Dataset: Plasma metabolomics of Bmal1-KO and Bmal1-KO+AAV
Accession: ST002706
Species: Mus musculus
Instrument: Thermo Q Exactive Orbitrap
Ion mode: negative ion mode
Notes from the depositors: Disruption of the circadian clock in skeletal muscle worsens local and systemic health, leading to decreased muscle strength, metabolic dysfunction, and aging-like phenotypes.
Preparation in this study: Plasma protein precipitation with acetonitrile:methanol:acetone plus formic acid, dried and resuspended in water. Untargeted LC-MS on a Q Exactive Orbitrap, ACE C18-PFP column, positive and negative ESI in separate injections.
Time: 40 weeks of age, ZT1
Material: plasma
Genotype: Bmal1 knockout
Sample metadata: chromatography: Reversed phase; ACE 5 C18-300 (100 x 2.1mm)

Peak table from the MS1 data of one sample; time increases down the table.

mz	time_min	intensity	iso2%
326.127	11.06	1.3e5	28
369.155	11.06	1.1e5	-
314.101	11.06	1.1e5	-
314.183	11.06	1.0e5	-
366.114	11.06	7.4e5	-
461.287	11.06	3.8e5	3
315.117	11.06	3.5e5	-
288.098	11.06	3.2e5	37
551.255	11.06	1.6e5	-
84.081	11.06	1.2e5	-
157.064	11.07	1.9e5	-
434.101	11.07	1.8e5	-
359.189	11.07	1.3e5	-
257.175	11.07	1.0e5	-
453.285	11.07	4.7e5	5
266.997	11.07	1.1e5	-
255.121	11.09	2.2e5	-
185.118	11.10	1.6e5	-
163.040	11.10	1.5e5	-
297.047	11.10	1.8e5	13
298.165	11.11	1.4e5	-
90.027	11.12	9.1e4	-
301.121	11.13	2.6e5	-
285.207	11.14	2.3e5	-
207.102	11.14	1.3e5	-
556.325	11.14	4.4e5	7
203.129	11.14	2.0e5	-
412.141	11.14	1.2e5	-
251.127	11.15	2.5e5	-
245.118	11.16	1.1e5	-
533.311	11.18	4.0e5	8
257.176	11.18	3.1e5	-
351.054	11.20	9.9e4	-
321.147	11.21	1.3e5	-
262.145	11.22	1.6e5	-
238.108	11.22	2.6e5	-
359.189	11.23	8.0e5	4
403.046	11.23	1.8e5	5
397.220	11.23	9.1e4	-
173.118	11.24	3.7e5	-
241.144	11.25	1.5e5	-
215.165	11.25	3.7e5	-
226.145	11.26	1.9e5	-
316.947	11.28	1.7e5	-
393.228	11.28	4.6e5	4
180.079	11.30	2.0e5	-
181.087	11.30	1.2e5	-
247.058	11.30	5.6e5	2
407.280	11.30	2.3e5	5
307.130	11.30	2.2e5	-
453.286	11.30	1.8e5	5
190.051	11.30	1.4e5	-
264.049	11.30	1.3e5	-
269.045	11.31	2.8e5	-
342.138	11.33	1.8e5	4
401.254	11.33	1.1e5	-
239.059	11.34	8.8e5	-
240.059	11.34	1.5e5	-
223.028	11.34	1.0e5	-
288.145	11.35	2.6e5	-
214.072	11.35	1.7e5	-
270.171	11.37	4.1e5	-
253.106	11.37	1.4e5	-
211.134	11.38	1.4e5	-
169.087	11.38	1.3e5	-
243.102	11.39	3.3e5	-
199.134	11.39	1.4e5	-
165.092	11.43	4.1e5	-
253.144	11.43	1.4e5	-
294.132	11.45	1.7e5	-
129.976	11.45	1.2e5	-
214.072	11.46	2.0e5	-
288.145	11.46	2.0e5	-
171.066	11.47	1.4e5	-
255.160	11.47	1.2e5	-
255.121	11.48	4.8e5	-
179.108	11.49	1.0e5	-
251.092	11.50	1.1e5	-
256.939	11.50	3.8e5	64
144.962	11.50	2.3e5	60
192.945	11.50	2.0e5	-
250.145	11.52	5.0e5	-
301.121	11.52	1.8e5	-
580.325	11.53	1.2e5	13
245.118	11.55	2.6e5	-
376.137	11.55	1.7e5	-
400.098	11.55	6.5e5	-
349.101	11.55	2.6e5	-
285.207	11.55	1.5e5	-
468.086	11.55	1.3e5	-
394.081	11.56	2.9e5	-
348.085	11.56	1.7e5	-
378.104	11.56	1.2e5	-
360.111	11.56	1.1e5	-
92.007	11.56	1.3e5	-
98.995	11.56	9.2e4	-
619.223	11.57	3.2e5	-
450.154	11.57	1.9e5	-
613.207	11.57	1.2e5	-
190.271	11.57	9.2e4	-
322.082	11.57	5.1e5	28
538.241	11.57	1.8e5	-
554.245	11.57	1.6e5	-
233.154	11.57	1.4e5	-
567.210	11.57	3.9e5	-
221.082	11.57	2.5e5	-
189.827	11.58	1.8e5	-
449.149	11.58	6.3e5	-
189.774	11.58	3.9e5	-
832.333	11.58	2.3e5	-
300.102	11.58	4.1e5	-
877.361	11.59	6.3e5	-
189.783	11.59	4.3e5	-
98.995	11.59	3.2e5	-
264.571	11.59	2.9e5	-
146.061	11.59	1.5e5	-
190.324	11.59	7.3e5	-
193.058	11.59	3.5e5	-
118.066	11.59	2.7e5	-
310.130	11.60	1.5e5	-
916.371	11.60	3.4e5	-
252.131	11.60	2.7e5	-
190.274	11.60	1.8e5	-
606.221	11.60	1.6e5	-
130.066	11.60	1.6e5	-
189.831	11.60	1.1e5	-
955.382	11.61	1.4e5	-
211.134	11.61	2.7e5	-
363.091	11.61	1.1e5	-
186.056	11.61	6.2e5	-
348.085	11.61	1.8e5	-
447.133	11.62	3.8e5	-
100.003	11.62	9.6e4	-
361.093	11.62	2.2e5	-
324.078	11.62	1.1e5	-
250.144	11.63	1.2e5	-
400.099	11.63	5.4e5	-
439.110	11.63	2.2e5	-
376.137	11.64	1.5e5	-
213.150	11.64	1.1e5	-
473.326	11.64	1.2e5	-
468.086	11.64	1.0e5	-
265.142	11.66	2.0e5	-
249.113	11.67	2.2e5	-
141.050	11.67	1.1e5	-
221.118	11.69	5.1e5	-
289.105	11.69	3.1e5	2
357.093	11.69	1.1e5	-
101.024	11.70	1.5e5	-
183.102	11.70	1.4e5	-
147.030	11.70	9.8e4	-
241.144	11.70	9.7e4	-
169.087	11.70	9.6e4	-
226.145	11.71	1.2e5	-
179.071	11.72	7.3e5	-
247.058	11.72	2.2e5	-
269.137	11.74	1.1e5	-
185.118	11.75	1.4e5	-
251.092	11.79	5.9e5	-
180.103	11.79	1.5e5	-
207.102	11.80	4.9e5	-
251.128	11.80	3.9e5	-
319.116	11.80	1.9e5	-
229.181	11.80	1.3e5	-
255.160	11.80	2.1e5	-
158.978	11.81	4.0e5	-
461.158	11.81	1.2e5	7
323.014	11.81	1.9e5	-
187.040	11.82	8.4e5	1
255.027	11.82	8.4e5	2
253.144	11.82	4.4e5	-
397.069	11.82	3.9e5	4
309.170	11.82	3.3e5	-
272.017	11.82	3.2e5	-
265.108	11.82	3.0e5	-
516.272	11.82	1.1e5	-
298.184	11.82	1.5e5	-
299.053	11.82	1.1e5	-
540.273	11.84	1.2e5	6
517.316	11.84	1.1e5	-
223.134	11.84	1.3e5	-
604.325	11.87	5.0e5	8
628.325	11.88	2.7e5	9
445.296	11.90	2.2e5	7
233.027	11.90	4.0e5	5
241.144	11.92	1.1e5	-
252.160	11.92	3.0e5	-
215.165	11.92	1.1e5	-
193.087	11.93	3.3e5	-
263.092	11.94	1.5e5	-
187.134	11.95	3.8e5	-
253.144	11.95	2.6e5	-
311.186	11.95	2.3e5	-
376.225	11.96	3.0e5	3
533.348	11.99	1.3e5	8
487.342	11.99	2.5e5	7
311.223	12.00	4.3e5	-
283.110	12.01	1.4e5	-
296.186	12.01	1.4e5	-
180.973	12.01	3.3e5	-
